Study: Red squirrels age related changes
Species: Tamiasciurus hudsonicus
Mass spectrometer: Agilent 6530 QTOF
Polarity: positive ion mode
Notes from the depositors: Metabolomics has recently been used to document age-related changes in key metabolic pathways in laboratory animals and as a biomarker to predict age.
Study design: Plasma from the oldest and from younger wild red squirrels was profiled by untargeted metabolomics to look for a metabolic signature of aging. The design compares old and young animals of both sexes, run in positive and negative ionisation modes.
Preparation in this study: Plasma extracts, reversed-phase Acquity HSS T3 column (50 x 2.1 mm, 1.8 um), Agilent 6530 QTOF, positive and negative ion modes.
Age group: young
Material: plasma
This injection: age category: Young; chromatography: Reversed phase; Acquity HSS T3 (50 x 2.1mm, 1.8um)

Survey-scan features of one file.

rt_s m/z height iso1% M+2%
1354 507.330 3.4e3 - -
1354 301.649 3.3e3 - -
1354 303.649 3.3e3 - -
1354 638.344 3.0e3 - -
1354 174.959 2.5e3 - -
1354 413.769 2.3e3 - -
1354 473.326 2.3e3 - -
1354 440.310 1.9e3 - -
1354 670.400 1.8e3 - -
1354 558.353 8.2e3 - -
1354 432.774 6.6e3 57 -
1354 349.270 3.6e3 - -
1354 415.284 3.4e3 33 -
1354 283.262 3.1e3 - -
1354 688.426 1.9e3 65 -
1354 666.430 1.9e3 - -
1354 176.953 1.8e3 - -
1355 305.245 8.3e3 - -
1355 159.093 8.1e3 21 -
1355 333.153 7.7e3 - -
1355 475.337 5.6e3 - -
1355 301.211 4.7e3 - -
1355 311.257 4.5e3 - -
1355 328.150 4.4e3 - -
1355 324.201 3.9e3 - -
1355 243.211 2.8e3 - -
1355 374.156 2.5e3 - -
1355 668.392 2.2e3 50 -
1355 329.158 2.0e3 - -
1355 306.253 1.9e3 - -
1355 337.263 5.5e3 - -
1355 846.556 4.5e3 - -
1355 555.343 3.6e3 57 -
1355 339.153 2.1e3 - -
1355 860.518 2.1e3 60 -
1356 604.312 6.3e3 45 -
1356 614.342 5.2e3 - -
1356 840.542 3.4e3 56 -
1356 858.517 3.3e3 - -
1356 451.322 2.6e3 - -
1356 564.332 2.0e3 - -
1356 808.033 8.1e3 94 -
1356 805.023 7.1e3 85 -
1356 240.100 3.1e3 - -
1356 355.281 3.1e3 - -
1356 702.430 2.4e3 53 -
1356 616.279 2.4e3 - -
1356 814.014 2.3e3 - -
1356 618.271 2.0e3 - -
1356 563.337 1.9e3 - -
1356 809.538 1.9e3 - -
1357 619.295 6.6e3 - -
1357 608.327 4.5e3 - -
1357 998.700 2.2e3 - -
1357 544.843 1.7e3 - -
1357 665.300 1.7e3 - -
1357 650.439 8.5e3 40 16
1357 504.312 6.4e3 - -
1357 399.309 4.3e3 - -
1357 494.356 3.4e3 - -
1357 606.315 2.9e3 - -
1357 408.775 1.8e3 - -
1358 672.421 5.2e3 41 -
1358 443.334 4.5e3 29 -
1358 700.417 2.1e3 - -
1358 535.850 1.9e3 - -
1358 147.952 1.9e3 - -
1358 516.340 1.9e3 52 -
1358 453.330 1.7e3 - -
1358 140.995 8.6e3 - -
1358 273.667 6.5e3 - -
1358 415.321 6.2e3 31 -
1358 532.356 5.1e3 34 -
1358 293.183 2.9e3 - -
1358 127.957 2.9e3 - -
1358 619.433 2.5e3 - -
1358 455.316 2.2e3 - -
1358 438.303 2.2e3 - -
1358 597.364 1.8e3 - -
1358 678.447 1.7e3 - -
1359 381.208 5.4e3 - -
1359 337.270 3.5e3 - -
1359 142.990 3.3e3 - -
1359 351.253 3.1e3 - -
1359 383.204 2.8e3 - -
1359 182.973 2.7e3 - -
1359 322.214 2.5e3 - -
1359 684.416 2.3e3 - -
1359 133.931 2.1e3 - -
1359 354.177 1.9e3 - -
1359 188.978 1.8e3 - -
1359 377.275 1.7e3 - -
1359 269.227 7.9e3 23 -
1359 321.241 7.0e3 - -
1359 282.278 6.9e3 - -
1359 101.965 4.4e3 - -
1359 403.281 3.3e3 - -
1359 638.402 3.0e3 64 -
1359 173.961 2.8e3 - -
1359 174.956 2.8e3 - -
1359 540.496 2.1e3 - -
1359 443.211 2.1e3 - -
1360 419.315 5.3e3 - -
1360 964.654 3.6e3 56 -
1360 574.385 3.0e3 - -
1360 490.813 2.1e3 - -
1360 98.962 1.7e3 - -
1360 608.327 5.3e3 44 -
1360 432.776 4.7e3 - -
1360 550.381 4.1e3 - -
1360 564.326 2.2e3 - -
1360 283.659 2.0e3 - -
1361 554.332 6.1e3 50 -
1361 551.832 4.1e3 - -
1361 550.829 3.5e3 - -
1361 292.146 2.7e3 - -
1361 812.511 2.6e3 - -
1361 535.353 2.1e3 - -
1361 813.012 4.9e3 - -
1361 548.828 4.5e3 - -
1362 810.514 3.0e3 107 -
1362 807.024 2.4e3 59 -
1363 551.333 8.7e3 - -
1363 291.648 8.0e3 18 -
1363 553.831 7.5e3 - -
1363 622.409 5.3e3 33 -
1363 813.514 4.0e3 - -
1363 312.161 5.2e3 - -
1363 289.649 5.0e3 39 -
1363 626.298 5.0e3 - -
1363 549.351 4.9e3 - -
1363 522.824 4.0e3 - -
1363 783.998 3.8e3 90 -
1363 544.848 3.3e3 - -
1363 651.322 2.6e3 37 -
1363 310.162 2.3e3 - -
1363 289.151 1.9e3 - -
1364 273.257 6.3e3 - -
1364 522.331 6.1e3 - -
1364 329.248 4.6e3 - -
1364 616.271 2.0e3 - -
1364 459.809 7.3e3 54 -
1364 562.330 5.6e3 - -
1364 872.572 2.9e3 - -
1364 860.535 2.8e3 53 -
1364 690.439 2.3e3 - -
1364 287.237 2.2e3 - -
1364 884.536 2.0e3 59 -
1364 716.440 1.7e3 73 -
1365 343.195 7.7e3 - -
1365 604.315 6.5e3 44 50
1365 623.429 5.0e3 - -
1365 374.326 4.9e3 - -
1365 104.107 4.7e3 - -
1365 496.351 4.3e3 - -
1365 441.296 4.0e3 - -
1365 694.456 3.0e3 - -
1365 598.306 2.8e3 - -
1365 712.423 2.8e3 - -
1365 198.128 2.1e3 - -
1365 830.544 1.8e3 - -
1365 335.252 4.9e3 - -
1365 675.482 4.6e3 - -
1365 556.362 4.6e3 - -
1365 848.576 4.3e3 58 -
1365 363.290 4.2e3 - -
1365 693.458 3.3e3 - -
1365 828.534 2.9e3 - -
1365 556.852 2.8e3 - -
1365 629.439 2.7e3 - -
1365 681.497 2.5e3 - -
1365 734.455 2.3e3 - -
1365 695.457 2.2e3 - -
1365 395.274 2.1e3 - -
1365 850.542 2.1e3 - -
1365 691.452 1.9e3 - -
1365 566.330 1.9e3 - -
1365 720.440 1.8e3 - -
1365 359.170 1.7e3 - -
1366 718.440 6.2e3 - -
1366 376.172 6.0e3 - -
1366 330.165 5.5e3 - -
1366 670.406 5.0e3 44 -
1366 698.437 4.9e3 - -
1366 263.236 4.5e3 - -
1366 542.327 4.3e3 - -
1366 455.319 4.1e3 - -
1366 360.219 3.9e3 - -
1366 180.614 3.9e3 - -
1366 708.427 3.3e3 54 -
1366 610.404 2.7e3 - -
1366 377.173 2.7e3 - -
1366 648.428 2.7e3 - -
1366 651.428 2.3e3 - -
1366 443.310 2.3e3 - -
1366 730.452 2.2e3 - -
1366 611.415 2.1e3 - -
1366 630.331 2.0e3 - -
1366 857.560 1.9e3 - -
1366 726.435 1.8e3 59 -
